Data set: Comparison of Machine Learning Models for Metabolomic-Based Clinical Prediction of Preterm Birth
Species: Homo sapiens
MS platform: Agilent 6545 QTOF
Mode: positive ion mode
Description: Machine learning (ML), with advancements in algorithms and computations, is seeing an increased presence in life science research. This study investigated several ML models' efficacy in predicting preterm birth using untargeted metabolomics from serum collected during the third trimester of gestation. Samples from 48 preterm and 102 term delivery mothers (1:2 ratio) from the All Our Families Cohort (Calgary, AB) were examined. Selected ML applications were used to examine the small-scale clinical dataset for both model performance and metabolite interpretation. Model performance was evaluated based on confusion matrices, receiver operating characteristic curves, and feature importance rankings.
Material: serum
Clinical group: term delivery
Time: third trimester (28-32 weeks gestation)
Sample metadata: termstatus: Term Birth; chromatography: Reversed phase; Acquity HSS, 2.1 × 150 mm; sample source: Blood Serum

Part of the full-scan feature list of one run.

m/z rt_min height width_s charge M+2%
214.105 4.35 1.5e3 3 - -
763.293 4.35 1.4e3 4 2 -
779.432 4.35 1.1e3 17 1 -
774.284 4.35 9.3e2 4 2 -
377.407 4.35 8.8e2 4 - -
876.485 4.35 2.1e3 11 1 -
136.075 4.35 9.8e2 6 - -
430.746 4.35 7.7e2 13 - -
386.142 4.35 7.3e2 4 - -
583.309 4.36 9.1e2 6 - -
834.471 4.36 8.8e2 15 - -
825.469 4.36 7.4e2 17 - -
890.502 4.36 7.4e2 27 - -
196.094 4.37 2.5e3 4 - -
987.559 4.37 9.6e2 25 1 -
420.257 4.37 8.6e2 11 2 -
261.132 4.37 8.5e2 4 - -
247.140 4.37 6.5e2 3 - -
816.460 4.37 1.3e3 14 1 -
333.150 4.37 9.2e2 4 - -
217.100 4.37 7.1e2 4 - -
624.335 4.37 6.0e2 9 1 -
114.091 4.38 9.6e2 5 - -
166.123 4.38 8.0e2 3 - -
213.109 4.38 3.3e3 4 - -
253.104 4.38 2.4e3 8 1 -
326.156 4.38 1.3e3 3 - -
456.261 4.38 7.3e2 3 - -
120.055 4.38 7.1e2 3 - -
303.139 4.39 2.4e3 7 1 -
721.388 4.39 9.4e2 6 1 -
512.286 4.39 6.5e2 21 - -
451.213 4.39 2.6e3 3 1 -
620.339 4.39 1.1e3 17 1 -
427.753 4.39 9.2e2 11 2 -
525.268 4.39 6.9e2 9 1 -
239.088 4.40 2.5e3 15 1 -
419.755 4.40 1.6e3 13 - -
506.276 4.40 1.3e3 14 1 -
161.057 4.40 1.1e3 3 - -
284.146 4.40 1.3e3 3 - -
478.308 4.40 1.1e3 10 - -
235.070 4.40 9.8e2 3 - -
223.093 4.42 3.1e3 8 - -
501.293 4.42 2.5e3 9 - -
521.255 4.42 2.5e3 4 1 -
505.871 4.42 1.5e3 3 3 -
750.319 4.42 1.3e3 3 2 -
380.252 4.42 5.7e2 4 - -
609.789 4.42 1.5e3 3 2 -
172.133 4.42 9.3e2 3 - -
506.778 4.42 7.7e2 11 2 -
936.536 4.42 6.1e2 18 - -
493.222 4.43 8.4e2 4 3 -
760.334 4.43 6.1e2 4 2 -
225.073 4.43 2.1e3 4 - -
615.846 4.43 6.6e2 10 - -
663.381 4.44 1.3e3 8 - -
303.167 4.44 9.9e2 14 - -
183.101 4.44 7.2e2 6 - -
475.290 4.44 1.8e3 11 - -
746.418 4.44 1.5e3 10 1 -
171.099 4.44 1.1e3 4 - -
497.773 4.44 1.0e3 9 - -
516.758 4.44 7.5e2 4 2 -
300.104 4.45 3.8e3 3 - -
255.120 4.45 1.3e3 8 - -
892.512 4.45 1.9e3 16 1 -
486.280 4.45 1.2e3 12 - -
482.295 4.45 5.9e2 12 - -
874.503 4.46 4.3e3 14 1 -
209.114 4.46 1.2e3 5 - -
475.791 4.46 9.8e2 11 - -
476.300 4.46 9.3e2 4 - -
193.083 4.47 3.8e3 4 1 -
973.563 4.47 1.7e3 13 - -
258.130 4.47 1.2e3 8 - -
505.271 4.47 8.1e2 13 2 -
991.570 4.47 6.2e2 14 - -
254.174 4.47 8.8e2 3 - -
583.824 4.47 6.9e2 13 - -
486.782 4.47 6.1e2 13 - -
483.788 4.47 5.8e2 8 - -
257.099 4.48 3.2e3 4 - -
207.098 4.48 2.2e3 6 - -
219.062 4.48 8.5e2 6 - -
251.088 4.48 7.2e2 5 - -
217.105 4.48 6.9e2 6 - -
535.234 4.48 6.4e2 4 - -
240.179 4.48 3.9e3 3 1 -
514.306 4.48 2.1e3 13 - -
494.274 4.48 8.5e2 11 - -
407.223 4.49 1.7e3 4 1 -
267.120 4.49 1.7e3 6 1 -
223.153 4.49 1.5e3 3 - -
666.380 4.49 7.8e2 22 - -
185.128 4.49 2.2e3 3 - -
848.486 4.50 2.2e3 23 1 -
241.104 4.50 2.2e3 6 1 -
344.193 4.50 1.1e3 4 - -
174.127 4.51 3.6e3 8 - -
175.073 4.51 1.9e3 3 - -
694.379 4.51 7.8e2 10 - -
530.824 4.52 1.4e3 12 - -
774.449 4.52 6.4e2 16 - -
511.287 4.52 1.3e3 18 - -
194.115 4.52 1.0e3 4 - -
552.806 4.53 1.8e3 12 2 -
567.329 4.53 1.4e3 11 - -
549.808 4.53 6.4e2 12 - -
560.807 4.54 8.7e2 20 2 -
985.570 4.54 2.7e3 15 1 -
561.810 4.54 1.5e3 13 2 -
959.554 4.54 1.5e3 19 1 16
541.815 4.54 1.2e3 11 - -
857.486 4.54 8.3e2 11 1 -
565.281 4.55 2.3e3 4 1 -
495.239 4.55 1.3e3 3 - -
617.846 4.55 1.0e3 14 2 -
608.340 4.55 2.3e3 19 2 -
731.407 4.55 9.1e2 15 1 -
253.141 4.55 7.2e2 6 - -
531.325 4.56 9.1e2 13 - -
269.098 4.56 2.7e3 3 1 -
229.105 4.56 2.5e3 5 1 -
294.690 4.56 1.9e3 4 2 -
248.125 4.56 1.5e3 3 - -
170.117 4.56 1.3e3 3 - -
597.850 4.56 8.2e2 10 - -
542.315 4.56 8.1e2 12 - -
123.044 4.56 5.8e2 4 - -
386.203 4.57 3.2e3 4 1 -
213.073 4.57 1.5e3 4 - -
313.664 4.57 1.3e3 5 2 -
163.549 4.57 7.1e2 3 - -
559.813 4.57 6.9e2 17 - -
617.345 4.58 1.6e3 14 - -
224.127 4.58 8.6e2 4 - -
129.091 4.58 8.1e2 6 - -
586.357 4.58 1.3e3 13 - -
476.267 4.58 8.8e2 13 2 -
257.135 4.59 2.3e3 3 1 -
358.209 4.59 1.4e3 4 1 -
695.394 4.59 7.3e2 23 - -
616.341 4.59 9.3e2 21 2 -
323.122 4.59 8.2e2 3 - -
283.163 4.59 7.3e2 2 - -
347.166 4.60 1.7e3 7 - -
586.859 4.60 8.6e2 12 - -
196.097 4.60 7.3e2 8 - -
206.079 4.60 5.7e2 6 - -
199.130 4.60 9.1e2 4 - -
315.104 4.61 6.4e2 3 - -
402.234 4.61 2.8e3 4 1 -
344.130 4.61 1.8e3 3 - -
273.130 4.61 1.3e3 8 - -
481.276 4.61 1.0e3 3 - -
255.120 4.62 3.4e3 4 1 -
694.892 4.62 6.3e2 17 - -
150.088 4.63 1.8e3 4 - -
239.070 4.63 1.6e3 4 - -
211.144 4.63 1.2e3 3 - -
124.036 4.63 7.5e2 4 - -
842.475 4.63 7.3e2 16 1 -
968.554 4.63 6.6e2 12 - -
331.209 4.63 3.0e3 3 1 -
128.107 4.63 2.6e3 3 - -
117.549 4.63 2.5e3 4 - -
239.088 4.63 2.3e3 4 - -
58.065 4.63 1.1e3 4 - -
615.346 4.63 8.1e2 16 - -
193.083 4.64 2.5e3 4 - -
209.078 4.64 2.1e3 6 - -
663.874 4.64 1.6e3 14 2 -
104.044 4.64 1.1e3 3 - -
641.891 4.64 9.0e2 11 2 -
265.104 4.64 7.9e2 10 - -
623.354 4.64 6.8e2 22 - -
527.315 4.64 6.0e2 25 - -
225.073 4.64 3.2e3 4 - -
144.549 4.64 1.1e3 6 - -
451.249 4.64 1.0e3 3 - -
203.044 4.65 1.1e3 4 - -
805.450 4.65 6.6e2 17 - -
221.077 4.65 2.0e3 4 - -
664.877 4.65 7.3e2 14 2 -
605.342 4.65 6.5e2 15 - -
777.448 4.65 6.4e2 29 - -
192.101 4.66 6.0e2 4 - -
672.879 4.66 1.4e3 14 1 -
671.875 4.66 8.2e2 17 - -
660.873 4.66 5.8e2 13 2 -
195.099 4.67 3.6e3 4 - -
679.389 4.67 6.1e2 20 - -
609.307 4.68 1.8e3 3 1 -
539.267 4.68 7.2e2 3 - -
400.218 4.68 6.8e2 4 - -
183.062 4.68 2.3e3 3 - -
673.380 4.68 1.1e3 14 2 -
205.044 4.68 7.9e2 3 - -
